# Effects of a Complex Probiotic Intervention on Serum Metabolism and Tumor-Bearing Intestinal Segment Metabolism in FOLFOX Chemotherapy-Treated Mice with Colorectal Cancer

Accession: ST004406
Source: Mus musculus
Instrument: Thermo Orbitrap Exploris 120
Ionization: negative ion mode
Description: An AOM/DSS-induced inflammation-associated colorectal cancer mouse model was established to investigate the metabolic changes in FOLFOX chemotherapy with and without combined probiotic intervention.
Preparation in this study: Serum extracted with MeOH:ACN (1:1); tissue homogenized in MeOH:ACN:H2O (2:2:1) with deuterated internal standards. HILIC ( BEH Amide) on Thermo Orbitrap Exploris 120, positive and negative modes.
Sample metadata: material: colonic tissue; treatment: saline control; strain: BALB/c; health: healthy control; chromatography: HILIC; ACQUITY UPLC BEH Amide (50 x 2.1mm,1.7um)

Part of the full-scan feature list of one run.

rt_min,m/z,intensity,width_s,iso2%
0.13,146.965,1.1e7,3,-
0.19,666.057,1.8e6,2,-
0.21,226.993,5.2e7,3,-
0.21,98.949,4.2e7,3,-
0.21,183.004,5.7e6,4,-
0.21,489.275,2.3e6,2,-
0.22,465.302,3.1e8,2,3
0.22,265.147,5.9e7,4,4
0.22,172.991,4.1e7,3,5
0.22,293.178,3.0e7,3,-
0.22,463.286,2.7e7,2,-
0.22,187.006,2.2e7,3,4
0.22,309.173,1.3e7,3,-
0.22,215.001,8.4e6,2,-
0.22,188.985,7.6e6,3,-
0.22,337.204,5.6e6,3,-
0.22,479.317,3.7e6,2,-
0.22,381.230,3.6e6,3,-
0.22,477.302,3.0e6,2,-
0.22,547.305,2.7e6,2,-
0.22,201.022,2.3e6,3,-
0.23,325.183,6.8e7,3,4
0.23,339.198,5.5e7,3,4
0.23,311.167,5.3e7,3,3
0.23,187.041,3.8e7,2,-
0.23,186.045,9.6e6,2,-
0.23,353.199,6.8e6,3,-
0.23,481.297,5.2e6,2,-
0.23,397.224,3.8e6,3,-
0.23,479.282,3.8e6,3,-
0.23,321.042,3.5e6,3,-
0.23,213.149,2.3e6,3,-
0.23,252.072,1.8e6,3,-
0.23,425.256,1.7e6,3,-
0.24,212.001,2.5e7,3,4
0.24,297.152,1.5e7,3,-
0.24,394.077,4.5e6,3,-
0.24,549.286,3.5e6,4,-
0.24,441.250,2.6e6,3,-
0.24,126.904,1.9e6,3,-
0.25,677.533,6.8e7,2,-
0.25,239.058,5.7e7,3,-
0.25,675.517,5.4e7,2,-
0.25,223.027,4.9e7,3,-
0.25,313.077,4.4e7,3,-
0.25,165.040,3.6e7,3,-
0.25,119.975,3.2e7,5,-
0.25,651.517,2.8e7,2,-
0.25,679.547,2.4e7,2,-
0.25,649.502,1.7e7,2,-
0.25,112.985,1.1e7,3,-
0.25,337.037,7.7e6,4,-
0.25,149.009,6.7e6,3,-
0.25,224.026,5.8e6,3,-
0.25,241.055,5.7e6,2,-
0.25,535.271,5.1e6,4,-
0.25,303.051,4.7e6,3,-
0.25,521.291,3.3e6,4,-
0.25,225.061,2.2e6,4,-
0.25,209.154,2.0e6,3,-
0.25,197.019,1.9e6,3,-
0.26,211.133,6.5e6,2,-
0.26,196.010,4.8e6,3,-
0.26,217.017,3.7e6,4,-
0.26,203.001,3.1e6,6,-
0.26,257.138,2.4e6,3,-
0.26,314.117,1.9e6,3,-
0.26,236.095,1.6e6,3,-
0.28,413.288,5.4e8,3,-
0.28,415.304,4.4e8,3,-
0.28,867.511,9.1e7,2,-
0.28,389.289,6.3e7,4,-
0.28,437.288,6.0e7,2,-
0.28,389.244,3.5e7,2,33
0.28,461.288,3.3e7,4,-
0.28,391.260,2.9e7,2,32
0.28,387.273,2.9e7,2,-
0.28,439.305,2.3e7,2,-
0.28,181.991,1.2e7,2,-
0.28,285.221,1.1e7,3,-
0.28,411.273,1.1e7,2,-
0.28,309.221,9.9e6,2,-
0.28,537.286,8.8e6,4,-
0.28,315.107,4.5e6,4,-
0.28,233.011,3.1e6,5,-
0.28,551.266,2.6e6,3,-
0.28,523.308,2.4e6,3,-
0.29,865.498,1.8e8,2,-
0.29,410.235,7.6e7,2,-
0.29,820.517,6.3e7,2,-
0.29,795.513,5.1e7,2,-
0.29,239.128,1.9e7,3,-
0.29,870.532,1.9e7,2,-
0.29,551.302,1.4e7,3,-
0.29,565.281,4.7e6,3,-
0.29,539.303,3.5e6,3,-
0.29,103.003,2.7e6,3,-
0.29,82.954,2.7e6,4,-
0.29,762.504,2.3e6,8,-
0.29,75.008,1.8e6,3,-
0.29,401.198,1.7e6,5,-
0.29,99.008,1.7e6,3,-
0.29,158.060,1.7e6,4,-
0.30,333.279,4.4e7,3,-
0.30,769.499,3.6e7,2,-
0.30,773.529,2.6e7,2,-
0.30,772.518,2.3e7,2,-
0.30,207.011,1.2e7,2,-
0.30,567.297,1.1e7,2,-
0.30,553.318,5.1e6,2,-
0.30,569.313,3.2e6,2,-
0.30,218.996,2.2e6,5,-
0.31,303.231,2.0e9,3,2
0.31,327.231,1.2e9,2,-
0.31,153.981,2.2e8,3,-
0.31,305.247,2.1e8,5,2
0.31,331.263,1.8e8,3,-
0.31,329.247,1.7e8,3,-
0.31,607.470,1.6e8,2,-
0.31,585.486,9.1e7,3,-
0.31,561.486,7.5e7,3,-
0.31,309.278,4.3e7,5,2
0.31,301.216,4.2e7,3,15
0.31,748.519,3.9e7,2,-
0.31,293.175,3.6e7,3,-
0.31,295.226,3.5e7,3,-
0.31,307.263,3.3e7,5,-
0.31,559.470,2.7e7,5,-
0.31,187.050,2.6e7,2,-
0.31,316.133,2.2e7,3,-
0.31,613.517,2.2e7,2,-
0.31,159.056,2.2e7,2,-
0.31,80.965,1.8e7,3,-
0.31,317.211,1.3e7,3,-
0.31,681.507,1.2e7,4,-
0.31,683.523,1.0e7,4,-
0.31,308.118,9.7e6,3,-
0.31,657.510,9.2e6,6,-
0.31,351.219,9.0e6,3,-
0.31,605.456,8.0e6,3,-
0.31,315.126,7.4e6,2,-
0.31,249.006,6.7e6,3,-
0.31,533.455,6.3e6,7,-
0.31,557.454,4.4e6,6,-
0.31,641.549,3.8e6,3,-
0.31,705.507,3.2e6,2,-
0.31,250.046,1.9e6,7,-
0.31,269.211,1.9e6,3,-
0.31,311.294,1.9e6,4,-
0.31,276.028,1.8e6,7,-
0.32,281.247,1.0e9,5,2
0.32,279.231,6.1e8,6,1
0.32,283.263,1.2e8,6,2
0.32,277.216,3.2e7,6,14
0.32,254.219,2.7e7,7,-
0.32,220.060,1.2e7,3,-
0.32,635.526,9.9e6,5,-
0.32,269.247,9.8e6,6,-
0.32,267.232,9.5e6,7,-
0.32,536.474,9.4e6,7,-
0.32,160.040,7.7e6,7,-
0.32,295.263,7.7e6,6,-
0.32,637.540,7.6e6,4,-
0.32,189.066,6.1e6,3,-
0.32,633.508,4.0e6,7,-
0.32,255.214,3.8e6,7,-
0.32,611.523,3.3e6,4,-
0.32,653.453,2.6e6,3,-
0.32,609.508,2.6e6,3,-
0.32,297.278,2.6e6,4,-
0.32,337.235,2.1e6,3,-
0.32,485.273,1.9e6,6,-
0.33,377.234,4.9e6,6,-
0.33,363.207,1.9e6,4,-
0.34,750.539,3.7e6,5,-
0.34,375.218,2.3e6,7,-
0.35,746.508,6.4e6,8,-
0.35,254.980,4.4e6,2,-
0.35,339.208,1.9e6,6,41
0.35,1112.821,1.7e6,3,-
0.35,1088.820,1.6e6,4,-
0.36,188.034,1.6e7,7,-
0.36,722.510,5.6e6,9,18
0.36,399.219,1.9e6,7,-
0.36,1062.805,1.8e6,7,-
0.36,534.458,1.7e6,5,-
0.36,1084.790,1.6e6,5,-
0.37,255.231,5.3e8,7,-
0.37,253.216,1.6e8,7,-
0.37,516.258,4.0e7,5,-
0.37,492.258,4.0e7,5,-
0.37,476.276,2.3e7,5,4
0.37,119.975,2.0e7,5,-
0.37,468.258,1.3e7,3,-
0.37,241.216,1.2e7,7,-
0.37,511.471,8.5e6,6,-
0.37,509.455,6.7e6,5,-
0.37,474.260,6.1e6,5,-
0.37,494.275,5.0e6,5,-
0.37,520.245,4.2e6,5,-
